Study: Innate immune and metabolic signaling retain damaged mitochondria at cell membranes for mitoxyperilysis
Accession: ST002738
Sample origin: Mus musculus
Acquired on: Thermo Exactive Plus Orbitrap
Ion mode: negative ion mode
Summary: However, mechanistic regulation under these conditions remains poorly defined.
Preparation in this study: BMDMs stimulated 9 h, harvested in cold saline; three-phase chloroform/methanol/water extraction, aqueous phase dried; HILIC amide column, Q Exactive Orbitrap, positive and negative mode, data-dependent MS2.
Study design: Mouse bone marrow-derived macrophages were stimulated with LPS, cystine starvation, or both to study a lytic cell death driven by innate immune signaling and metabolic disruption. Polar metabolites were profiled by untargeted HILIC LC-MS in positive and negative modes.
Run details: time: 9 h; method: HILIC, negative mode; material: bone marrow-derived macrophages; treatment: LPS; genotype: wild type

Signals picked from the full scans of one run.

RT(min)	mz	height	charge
18.34	293.0110	3.7e5	-
18.34	580.9551	3.6e5	-
18.34	260.8823	3.5e5	-
18.34	255.0597	3.3e5	-
18.34	868.0112	3.1e5	2
18.34	621.9583	3.1e5	-
18.34	419.0659	2.9e5	-
18.34	202.9494	2.3e5	-
18.34	501.0690	2.1e5	-
18.34	508.0323	1.8e5	-
18.34	111.0200	1.8e5	-
18.34	755.0231	1.7e5	-
18.34	206.9676	1.6e5	-
18.34	796.0243	1.4e5	-
18.34	288.9708	1.3e5	-
18.34	140.9920	1.2e5	-
18.38	237.0912	4.9e5	-
18.38	339.0395	4.1e5	-
18.38	588.8955	3.6e5	-
18.38	530.0063	1.7e5	-
18.38	140.9937	1.6e5	-
18.38	392.9553	1.1e5	-
18.42	401.1299	9.8e5	1
18.42	466.0358	5.5e5	-
18.42	570.0209	5.0e5	1
18.42	217.0828	4.6e5	-
18.42	652.0253	4.2e5	-
18.42	158.0253	3.9e5	-
18.42	426.0221	3.9e5	-
18.42	734.0290	3.4e5	-
18.42	225.0992	3.3e5	-
18.42	548.0381	3.3e5	-
18.42	838.5495	3.3e5	-
18.42	243.0595	3.1e5	-
18.42	483.1325	3.0e5	-
18.42	816.0321	2.5e5	-
18.42	488.0169	2.5e5	-
18.42	159.0299	2.2e5	-
18.42	898.0366	2.0e5	-
18.42	612.0116	1.9e5	-
